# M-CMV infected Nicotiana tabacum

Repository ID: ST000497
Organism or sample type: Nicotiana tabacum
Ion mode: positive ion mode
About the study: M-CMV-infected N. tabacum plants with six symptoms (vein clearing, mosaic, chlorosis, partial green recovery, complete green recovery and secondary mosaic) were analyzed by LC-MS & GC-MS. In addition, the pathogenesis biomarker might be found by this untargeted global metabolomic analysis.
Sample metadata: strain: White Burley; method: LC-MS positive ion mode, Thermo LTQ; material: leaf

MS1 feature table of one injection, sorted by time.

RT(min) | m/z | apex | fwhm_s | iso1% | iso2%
3.91 | 395.3 | 1.5e5 | 2 | 15 | -
3.91 | 472.9 | 8.1e4 | 3 | - | -
3.92 | 194.1 | 2.8e5 | 2 | - | -
3.92 | 171.1 | 8.5e4 | 2 | - | -
3.93 | 228.0 | 2.9e5 | 2 | 13 | -
3.93 | 233.1 | 1.4e5 | 2 | - | -
3.94 | 95.6 | 4.1e5 | 6 | - | -
3.96 | 211.2 | 6.8e4 | 2 | - | -
3.97 | 96.0 | 1.0e6 | 11 | - | -
3.97 | 206.1 | 2.4e5 | 2 | 14 | -
3.99 | 303.3 | 7.0e4 | 2 | - | -
4.00 | 319.0 | 3.0e5 | 2 | - | -
4.00 | 301.2 | 2.2e5 | 2 | - | -
4.00 | 324.3 | 2.0e5 | 2 | - | -
4.00 | 320.1 | 1.4e5 | 2 | - | -
4.00 | 302.2 | 1.3e5 | 2 | - | -
4.00 | 626.3 | 1.1e5 | 2 | 47 | 17
4.00 | 325.2 | 9.8e4 | 2 | - | -
4.00 | 625.3 | 8.7e4 | 2 | - | -
4.00 | 603.0 | 7.4e4 | 2 | - | -
4.00 | 195.1 | 8.4e4 | 6 | - | -
4.00 | 318.1 | 7.8e4 | 3 | - | -
4.01 | 222.0 | 1.6e5 | 3 | 19 | -
4.01 | 190.1 | 1.4e5 | 3 | - | -
4.01 | 227.1 | 8.8e4 | 3 | - | -
4.01 | 172.2 | 6.9e4 | 3 | - | -
4.02 | 282.1 | 1.3e5 | 2 | 15 | -
4.05 | 476.1 | 8.8e4 | 2 | 19 | -
4.05 | 459.1 | 1.3e5 | 2 | 18 | 5
4.05 | 481.4 | 7.8e4 | 2 | 29 | -
4.06 | 823.3 | 2.1e5 | 2 | 49 | 20
4.06 | 845.5 | 7.6e4 | 2 | 37 | 20
4.11 | 181.1 | 3.0e5 | 4 | - | -
4.11 | 821.3 | 1.4e5 | 2 | 52 | -
4.11 | 838.0 | 1.2e5 | 2 | - | -
4.12 | 843.4 | 7.0e4 | 2 | 53 | -
4.17 | 96.1 | 1.2e6 | 13 | - | -
4.17 | 548.2 | 5.2e5 | 2 | 48 | 11
4.17 | 553.4 | 1.2e5 | 2 | 47 | -
4.17 | 209.2 | 1.1e5 | 2 | - | -
4.19 | 278.3 | 7.5e6 | 2 | 22 | 3
4.19 | 348.1 | 1.3e5 | 2 | 18 | 4
4.22 | 211.3 | 1.9e5 | 3 | - | -
4.22 | 342.2 | 1.1e5 | 3 | - | -
4.22 | 212.0 | 1.9e6 | 2 | 24 | 4
4.22 | 195.2 | 2.4e5 | 2 | - | -
4.22 | 217.1 | 9.2e4 | 2 | - | -
4.27 | 549.1 | 1.4e5 | 2 | 35 | 14
4.28 | 450.3 | 4.7e5 | 2 | 22 | 6
4.28 | 455.3 | 3.1e5 | 2 | 24 | 5
4.28 | 954.5 | 8.1e4 | 2 | 59 | 27
4.31 | 246.3 | 4.7e5 | 2 | 15 | 3
4.33 | 290.4 | 2.2e5 | 2 | 17 | 5
4.34 | 359.3 | 1.2e5 | 2 | 38 | -
4.35 | 352.2 | 6.3e4 | 2 | 28 | 21
4.36 | 357.3 | 9.4e4 | 2 | 32 | -
4.37 | 95.6 | 4.3e5 | 5 | - | -
4.37 | 372.1 | 2.4e5 | 2 | 22 | 5
4.44 | 95.6 | 4.2e5 | 3 | - | -
4.45 | 807.4 | 2.2e5 | 2 | 44 | 11
4.46 | 374.3 | 7.2e4 | 2 | 26 | 17
4.47 | 954.4 | 1.0e5 | 3 | 69 | 28
4.50 | 96.0 | 7.5e5 | 12 | - | -
4.51 | 347.3 | 7.9e4 | 2 | - | -
4.53 | 523.3 | 6.4e4 | 2 | - | -
4.54 | 403.3 | 1.1e5 | 2 | 34 | 12
4.56 | 374.1 | 1.8e5 | 2 | 24 | -
4.57 | 470.3 | 1.1e6 | 2 | 21 | 6
4.57 | 475.3 | 4.6e5 | 2 | 25 | 14
4.58 | 394.3 | 6.1e5 | 2 | 26 | 6
4.58 | 399.4 | 3.0e5 | 2 | 24 | 5
4.60 | 288.1 | 6.8e4 | 2 | - | -
4.61 | 805.4 | 1.3e5 | 3 | 48 | -
4.62 | 226.1 | 9.7e6 | 2 | - | -
4.62 | 227.1 | 3.0e6 | 2 | 16 | 2
4.62 | 231.2 | 4.9e5 | 3 | - | -
4.62 | 210.2 | 3.5e5 | 2 | 17 | -
4.62 | 232.2 | 1.6e5 | 3 | 18 | -
4.62 | 432.0 | 1.2e5 | 3 | - | -
4.62 | 440.0 | 9.3e4 | 2 | 29 | -
4.62 | 268.1 | 7.1e4 | 2 | 31 | 11
4.62 | 209.2 | 1.2e6 | 2 | - | -
4.62 | 433.7 | 1.1e6 | 4 | 35 | 11
4.62 | 231.1 | 4.9e5 | 3 | - | -
4.62 | 208.2 | 3.5e5 | 2 | - | -
4.62 | 439.1 | 1.1e5 | 2 | - | -
4.64 | 490.2 | 3.4e5 | 2 | 24 | 6
4.64 | 389.2 | 7.6e4 | 4 | - | -
4.64 | 495.2 | 6.4e4 | 2 | 31 | -
4.65 | 390.1 | 9.0e4 | 2 | - | -
4.65 | 389.0 | 7.1e4 | 3 | - | -
4.66 | 96.0 | 9.5e5 | 7 | - | -
4.66 | 256.0 | 1.2e5 | 2 | 19 | -
4.66 | 502.2 | 8.6e4 | 2 | - | -
4.66 | 330.2 | 7.5e4 | 2 | - | -
4.67 | 332.1 | 2.7e5 | 2 | 34 | 8
4.67 | 314.2 | 2.4e5 | 2 | - | -
4.67 | 336.2 | 1.4e5 | 2 | - | -
4.67 | 315.2 | 1.2e5 | 2 | 35 | -
4.67 | 337.3 | 7.8e4 | 2 | 33 | -
4.68 | 331.0 | 6.9e5 | 2 | - | -
4.68 | 268.3 | 1.6e5 | 2 | - | -
4.68 | 269.3 | 8.1e4 | 2 | 27 | 19
4.70 | 466.1 | 8.8e4 | 2 | 27 | 12
4.70 | 389.3 | 6.6e4 | 2 | - | -
4.71 | 479.4 | 9.4e4 | 2 | 30 | -
4.73 | 223.1 | 8.7e4 | 2 | - | -
4.75 | 502.1 | 1.8e5 | 3 | 30 | 10
4.75 | 507.5 | 1.0e5 | 2 | 42 | 10
4.76 | 216.0 | 5.3e5 | 2 | 15 | 6
4.76 | 805.4 | 4.7e5 | 2 | 45 | 13
4.76 | 199.1 | 2.8e5 | 2 | - | -
4.76 | 221.2 | 1.6e5 | 2 | 14 | -
4.76 | 827.5 | 1.3e5 | 2 | 59 | 22
4.78 | 96.7 | 4.0e6 | 141 | 4 | -
4.78 | 288.4 | 1.1e5 | 5 | - | -
4.78 | 479.4 | 6.9e4 | 2 | - | -
4.79 | 93.0 | 1.5e5 | 103 | - | -
4.80 | 274.4 | 1.2e6 | 2 | 18 | 2
4.80 | 95.6 | 5.1e5 | 6 | - | -
4.80 | 318.4 | 4.1e5 | 2 | 23 | -
4.80 | 422.3 | 7.7e4 | 3 | 21 | -
4.81 | 362.4 | 8.7e4 | 3 | 20 | -
4.81 | 362.5 | 8.5e4 | 4 | 21 | -
4.83 | 346.1 | 1.5e6 | 2 | 18 | 3
4.83 | 351.3 | 5.3e5 | 2 | 20 | 3
4.83 | 679.0 | 1.6e5 | 2 | 35 | 7
4.83 | 673.5 | 9.2e4 | 2 | - | -
4.83 | 310.3 | 8.7e4 | 2 | - | -
4.83 | 214.3 | 7.2e4 | 2 | - | -
4.83 | 158.1 | 2.3e5 | 2 | - | -
4.83 | 315.3 | 6.9e4 | 2 | 23 | -
4.84 | 240.1 | 6.3e4 | 2 | - | -
4.85 | 244.2 | 3.0e5 | 2 | 26 | -
4.85 | 230.3 | 1.3e5 | 2 | - | -
4.85 | 266.3 | 1.2e5 | 2 | 21 | 13
4.87 | 288.4 | 4.9e5 | 2 | 22 | 10
4.87 | 186.2 | 3.9e5 | 2 | 21 | 7
4.88 | 228.2 | 3.6e5 | 2 | 14 | -
4.88 | 282.3 | 1.6e5 | 2 | 17 | -
4.91 | 244.3 | 1.1e5 | 2 | - | -
4.92 | 288.4 | 8.5e5 | 2 | 19 | 3
4.92 | 287.2 | 8.9e4 | 2 | - | -
4.92 | 345.4 | 7.6e4 | 2 | - | -
4.94 | 96.1 | 8.9e5 | 3 | - | -
4.94 | 393.4 | 1.6e5 | 3 | 33 | -
4.94 | 244.4 | 1.4e5 | 2 | - | -
4.95 | 404.2 | 1.1e6 | 2 | 24 | 5
4.95 | 348.2 | 4.5e5 | 2 | 25 | -
4.95 | 353.4 | 1.8e5 | 2 | 23 | 19
4.95 | 403.6 | 1.5e5 | 3 | - | -
4.95 | 291.3 | 9.8e4 | 2 | 32 | -
4.96 | 409.3 | 2.4e5 | 2 | 24 | 9
4.96 | 225.3 | 1.6e5 | 2 | 22 | -
4.96 | 102.0 | 1.5e5 | 16 | - | -
4.96 | 304.2 | 1.3e5 | 11 | - | -
4.96 | 371.3 | 1.1e5 | 2 | - | -
4.96 | 388.1 | 9.4e4 | 3 | - | -
4.96 | 105.8 | 8.2e4 | 13 | - | -
4.98 | 302.5 | 2.7e5 | 2 | 28 | -
4.98 | 346.5 | 1.6e5 | 2 | - | -
4.98 | 347.6 | 8.0e4 | 2 | - | -
4.99 | 502.2 | 7.8e4 | 2 | 41 | 17
5.00 | 235.1 | 8.5e4 | 2 | - | -
5.00 | 312.2 | 6.4e4 | 2 | - | -
5.01 | 86.3 | 1.0e5 | 4 | - | -
5.01 | 345.4 | 7.7e4 | 4 | - | -
5.01 | 183.1 | 7.0e4 | 2 | - | -
5.03 | 316.5 | 6.8e5 | 3 | 24 | 9
5.03 | 244.1 | 1.0e5 | 2 | - | -
5.03 | 271.2 | 8.1e4 | 2 | - | -
5.03 | 266.1 | 6.4e4 | 2 | - | -
5.04 | 272.4 | 1.1e5 | 3 | 30 | -
5.04 | 311.2 | 2.7e5 | 2 | - | -
5.04 | 361.4 | 1.2e5 | 3 | 25 | -
5.04 | 356.3 | 1.1e5 | 5 | 32 | -
5.06 | 330.4 | 2.4e5 | 2 | 25 | 21
5.06 | 284.4 | 9.8e4 | 1 | 26 | -
5.06 | 374.5 | 7.1e4 | 2 | - | -
5.06 | 328.2 | 3.9e5 | 2 | 19 | -
5.06 | 333.3 | 1.8e5 | 2 | 23 | 26
5.07 | 95.5 | 2.3e5 | 5 | - | -
5.08 | 275.2 | 1.5e5 | 2 | 28 | 13
5.08 | 312.1 | 1.2e5 | 2 | - | -
5.08 | 631.4 | 6.7e4 | 2 | 23 | -
5.09 | 344.4 | 7.0e4 | 2 | - | -
5.11 | 343.4 | 9.9e4 | 2 | - | -
5.11 | 96.0 | 1.1e6 | 12 | - | -
5.12 | 332.1 | 1.1e6 | 2 | 21 | 5
5.12 | 337.2 | 8.5e5 | 2 | - | -
5.12 | 652.0 | 1.3e5 | 3 | 29 | 11
5.12 | 436.4 | 8.3e4 | 2 | - | -
5.13 | 294.2 | 1.4e5 | 1 | - | -
5.13 | 745.8 | 7.8e4 | 1 | - | -
5.13 | 432.2 | 2.8e6 | 2 | 29 | 5
5.13 | 437.4 | 8.1e5 | 2 | 26 | 4
5.13 | 431.5 | 2.6e5 | 2 | - | -
5.13 | 248.1 | 2.2e5 | 2 | 14 | -
5.13 | 751.9 | 8.5e4 | 2 | 46 | 21
5.13 | 852.1 | 8.1e4 | 2 | 55 | -
5.13 | 750.8 | 7.7e4 | 2 | - | -
5.13 | 253.2 | 7.3e4 | 2 | - | -
5.14 | 338.2 | 2.2e5 | 3 | 22 | 19
5.14 | 234.0 | 1.1e5 | 2 | - | -
5.14 | 757.3 | 1.0e5 | 1 | 70 | -
5.14 | 305.2 | 9.6e4 | 3 | - | -
5.14 | 330.3 | 8.9e4 | 2 | - | -
5.14 | 652.3 | 8.1e4 | 1 | 56 | 18
5.14 | 657.4 | 7.4e4 | 2 | 42 | -
5.15 | 343.3 | 2.4e5 | 2 | 28 | -
5.15 | 303.3 | 2.2e5 | 1 | - | -
5.15 | 239.3 | 1.0e5 | 2 | 24 | -
5.16 | 645.4 | 4.7e5 | 2 | 33 | 9
5.16 | 640.3 | 3.2e5 | 2 | 43 | 11
5.18 | 328.2 | 1.2e5 | 3 | 33 | -
5.19 | 345.4 | 1.6e5 | 2 | - | -
5.19 | 238.1 | 9.5e4 | 2 | - | -
5.19 | 287.2 | 9.0e4 | 2 | - | -
5.20 | 294.2 | 9.0e4 | 2 | - | -
5.20 | 244.1 | 4.9e5 | 3 | 15 | -
5.20 | 687.5 | 1.2e5 | 2 | 32 | 13
5.20 | 249.3 | 1.0e5 | 3 | - | -
5.20 | 310.2 | 7.8e4 | 2 | - | -
5.23 | 654.2 | 8.7e5 | 2 | 27 | 8
5.23 | 659.5 | 8.7e5 | 2 | 27 | 9
5.23 | 374.1 | 6.3e4 | 2 | - | -
5.24 | 324.5 | 9.5e6 | 2 | 22 | 3
5.24 | 346.3 | 1.8e6 | 2 | 24 | 3
5.24 | 647.3 | 9.3e5 | 2 | - | -
5.24 | 669.4 | 8.1e5 | 1 | 38 | -
5.24 | 646.4 | 3.5e5 | 1 | - | -
5.24 | 668.5 | 3.0e5 | 1 | - | -
5.24 | 645.4 | 1.0e5 | 1 | - | -
5.24 | 991.5 | 6.4e4 | 2 | - | -
5.25 | 323.5 | 1.8e6 | 2 | - | -
5.25 | 345.4 | 4.1e5 | 2 | - | -
5.25 | 322.5 | 2.4e5 | 2 | - | -
5.25 | 667.5 | 9.0e4 | 1 | - | -
5.25 | 296.1 | 1.8e5 | 3 | - | -
5.25 | 880.2 | 7.1e4 | 13 | - | -
5.26 | 235.2 | 1.4e5 | 2 | - | -
5.27 | 86.9 | 7.9e5 | 29 | - | -
5.27 | 340.2 | 5.5e5 | 2 | 23 | 5
5.27 | 701.5 | 1.5e5 | 2 | 35 | 14
5.27 | 671.5 | 1.0e5 | 1 | 40 | 13
5.27 | 666.3 | 7.4e4 | 1 | - | -
5.27 | 249.3 | 1.8e5 | 2 | 19 | -
5.29 | 359.5 | 1.5e5 | 2 | - | -
5.30 | 360.1 | 1.5e6 | 2 | 21 | 4
5.30 | 96.0 | 8.7e5 | 7 | - | -
5.30 | 365.3 | 8.5e5 | 2 | 23 | 6
5.30 | 706.9 | 2.8e5 | 2 | 41 | 7
5.30 | 343.2 | 7.5e4 | 2 | - | -
5.30 | 706.0 | 7.2e4 | 3 | - | -
5.30 | 526.8 | 7.4e4 | 2 | 41 | -
5.32 | 279.1 | 6.1e6 | 3 | 18 | 2
5.32 | 579.0 | 2.2e6 | 2 | 24 | 5
5.32 | 301.3 | 1.7e6 | 3 | 16 | -
5.32 | 295.7 | 9.3e5 | 2 | - | -
5.32 | 504.2 | 2.8e5 | 2 | 27 | 10
5.32 | 509.6 | 2.7e5 | 2 | 29 | 8
5.32 | 572.6 | 2.6e5 | 3 | - | -
5.32 | 574.7 | 2.0e5 | 3 | 26 | 16
5.32 | 297.0 | 9.1e4 | 3 | 18 | -
5.32 | 294.4 | 9.1e4 | 3 | - | -
5.35 | 554.8 | 1.3e5 | 1 | - | -
5.38 | 288.2 | 1.2e5 | 4 | - | -
5.38 | 879.8 | 8.5e4 | 5 | - | -
5.39 | 310.3 | 1.1e5 | 2 | 24 | -
5.39 | 386.0 | 7.0e4 | 2 | - | -
5.40 | 699.6 | 4.1e5 | 2 | - | -
5.40 | 694.2 | 2.4e5 | 1 | 37 | -
5.40 | 965.9 | 1.3e5 | 6 | 68 | -
5.40 | 290.2 | 1.1e6 | 2 | 15 | 3
5.40 | 295.3 | 1.5e5 | 3 | - | -
5.40 | 632.4 | 9.0e4 | 7 | - | -
5.40 | 960.6 | 7.7e4 | 4 | 57 | -
5.41 | 289.2 | 1.8e6 | 2 | - | -
5.41 | 329.4 | 9.8e5 | 2 | 23 | 4
5.41 | 271.3 | 5.3e5 | 2 | 26 | 22
5.41 | 636.3 | 2.4e5 | 2 | - | -
5.41 | 303.4 | 2.3e5 | 1 | - | -
5.41 | 559.6 | 1.0e5 | 2 | - | -
5.41 | 419.6 | 6.7e4 | 1 | - | -
5.41 | 633.5 | 6.7e4 | 3 | - | -
5.42 | 324.0 | 1.7e6 | 2 | 18 | 3
5.42 | 634.4 | 1.0e5 | 2 | - | -
5.43 | 304.1 | 1.3e6 | 2 | 18 | 14
5.43 | 309.3 | 2.5e5 | 2 | 19 | -
5.43 | 287.2 | 7.2e4 | 3 | - | -
5.44 | 931.9 | 7.9e4 | 2 | - | -
5.44 | 933.4 | 6.4e4 | 5 | - | -
5.45 | 537.6 | 2.8e5 | 2 | 32 | -
5.45 | 532.2 | 1.6e5 | 2 | 28 | 6
5.45 | 937.8 | 2.6e5 | 3 | 54 | 19
5.46 | 932.4 | 1.0e5 | 5 | - | -
5.46 | 268.1 | 8.9e4 | 1 | 22 | -
5.48 | 316.2 | 1.9e5 | 2 | 24 | -
5.48 | 321.4 | 8.2e4 | 5 | - | -
5.48 | 289.3 | 1.0e6 | 2 | 20 | -
5.48 | 329.3 | 7.2e5 | 2 | 25 | 4
5.48 | 635.3 | 5.9e5 | 1 | 48 | 8
5.48 | 306.2 | 5.7e5 | 2 | 25 | -
5.48 | 271.3 | 4.3e5 | 2 | 26 | -
5.48 | 324.1 | 2.0e5 | 2 | 25 | -
5.48 | 305.5 | 1.7e5 | 2 | - | -
5.48 | 323.4 | 1.1e5 | 3 | - | -
5.48 | 559.6 | 1.1e5 | 1 | 36 | -
5.48 | 634.6 | 9.4e4 | 3 | - | -
5.48 | 303.3 | 7.8e4 | 2 | - | -
5.50 | 95.5 | 8.8e4 | 4 | - | -
5.50 | 799.8 | 2.7e5 | 3 | 45 | 16
5.51 | 318.2 | 9.4e4 | 5 | 28 | -
5.51 | 794.5 | 9.3e4 | 2 | 50 | 25
5.52 | 379.2 | 3.5e5 | 2 | 26 | -
5.52 | 780.7 | 4.9e5 | 3 | 42 | 11
5.53 | 324.3 | 1.3e5 | 2 | - | -
5.53 | 329.4 | 6.7e4 | 2 | - | -
5.55 | 758.7 | 5.4e5 | 5 | 49 | 15
5.55 | 96.1 | 3.1e5 | 3 | - | -
5.58 | 325.4 | 1.5e5 | 2 | - | -
5.58 | 320.2 | 1.5e5 | 1 | - | -
5.61 | 332.1 | 2.1e5 | 2 | 19 | -
5.61 | 759.2 | 7.8e4 | 2 | - | -
5.61 | 90.9 | 1.2e5 | 2 | - | -
5.61 | 885.7 | 1.1e5 | 13 | 76 | -
5.62 | 308.1 | 1.2e5 | 2 | - | -
5.62 | 721.8 | 9.7e4 | 12 | 45 | -
5.62 | 907.7 | 9.5e4 | 10 | 53 | -
5.62 | 866.9 | 7.5e4 | 3 | 61 | 27
5.62 | 122.8 | 7.0e4 | 2 | - | -
5.63 | 699.7 | 1.7e5 | 16 | - | -
5.63 | 887.8 | 1.1e5 | 18 | - | -
5.63 | 872.8 | 1.0e5 | 16 | - | -
5.65 | 95.6 | 1.0e5 | 4 | - | -
5.66 | 444.2 | 2.8e5 | 3 | 23 | 10
5.66 | 449.5 | 6.6e4 | 3 | 23 | -
5.67 | 871.8 | 1.6e5 | 14 | - | -
5.67 | 536.2 | 2.3e5 | 3 | 51 | -
5.67 | 784.7 | 9.4e4 | 4 | - | -
5.67 | 538.2 | 7.8e4 | 2 | 39 | 18
5.67 | 86.2 | 7.0e4 | 3 | - | -
5.68 | 806.7 | 7.1e4 | 5 | - | -
5.70 | 785.8 | 6.3e4 | 4 | 55 | -
5.70 | 888.8 | 7.4e4 | 16 | 40 | -
5.70 | 271.3 | 6.9e4 | 2 | - | -
5.72 | 256.4 | 1.2e5 | 2 | 23 | 6
5.72 | 915.9 | 8.8e4 | 4 | 54 | 24
5.72 | 829.8 | 6.6e4 | 3 | 44 | -
5.73 | 306.2 | 1.0e5 | 2 | 32 | -
5.73 | 832.1 | 6.3e4 | 5 | 68 | -
5.73 | 909.7 | 8.6e4 | 16 | - | -
5.74 | 612.4 | 8.8e4 | 7 | 43 | -
5.76 | 772.4 | 1.6e5 | 5 | 45 | -
5.76 | 946.7 | 8.7e4 | 3 | 44 | -
5.76 | 282.4 | 8.3e4 | 2 | 26 | -
5.77 | 348.2 | 3.2e6 | 2 | 21 | 3
5.77 | 683.0 | 2.8e6 | 2 | 35 | 8
5.77 | 353.4 | 1.8e6 | 2 | 21 | 3
5.77 | 347.7 | 3.6e5 | 3 | - | -
5.77 | 682.1 | 3.0e5 | 3 | - | -
5.77 | 331.2 | 1.7e5 | 2 | 32 | -
5.78 | 421.1 | 8.2e4 | 2 | 23 | -
5.79 | 777.8 | 3.8e5 | 6 | 52 | 16
5.85 | 941.9 | 3.0e5 | 5 | 55 | 20
5.86 | 903.8 | 7.3e4 | 18 | - | -
5.87 | 813.7 | 9.9e4 | 2 | 52 | 20
5.91 | 798.6 | 7.4e4 | 8 | 53 | 20
5.92 | 803.8 | 2.3e5 | 6 | 50 | 21
5.93 | 551.6 | 8.6e4 | 3 | 39 | -
5.93 | 568.6 | 7.7e4 | 2 | 51 | 13
5.94 | 811.8 | 6.5e4 | 2 | 51 | -
5.97 | 806.7 | 1.6e5 | 3 | 45 | 15
5.97 | 784.7 | 1.1e5 | 3 | 51 | 19
5.97 | 680.2 | 7.1e4 | 3 | 51 | -
5.97 | 381.5 | 6.8e4 | 2 | - | -
5.97 | 301.3 | 6.5e4 | 16 | - | -
5.97 | 284.4 | 1.4e5 | 2 | 19 | 9
5.98 | 939.8 | 1.7e5 | 3 | 59 | -
6.00 | 391.2 | 4.3e5 | 2 | 28 | 12
6.00 | 413.4 | 1.6e5 | 2 | 24 | 9
6.01 | 775.8 | 1.3e5 | 4 | 57 | 24
6.02 | 96.0 | 3.3e5 | 8 | - | -
6.02 | 388.2 | 2.0e5 | 2 | 25 | -
6.02 | 608.4 | 1.2e5 | 5 | - | -
6.02 | 770.3 | 9.9e4 | 5 | - | -
6.02 | 771.5 | 8.5e4 | 3 | 28 | -
6.02 | 387.6 | 6.9e4 | 2 | - | -
6.03 | 739.0 | 4.5e6 | 2 | 31 | -
6.03 | 376.2 | 3.9e6 | 2 | 24 | 4
6.03 | 381.5 | 2.1e6 | 2 | 22 | 3
6.03 | 375.6 | 2.1e5 | 3 | - | -
6.03 | 359.3 | 1.9e5 | 2 | 27 | -
6.03 | 449.2 | 6.8e4 | 3 | 24 | -
6.04 | 737.6 | 2.4e5 | 2 | - | -
6.05 | 699.8 | 9.5e4 | 5 | - | -
6.08 | 700.5 | 3.1e5 | 9 | 50 | 23
6.08 | 850.7 | 7.6e4 | 4 | 74 | -
6.08 | 876.8 | 7.0e4 | 6 | - | -
6.08 | 638.5 | 6.6e4 | 4 | 51 | -
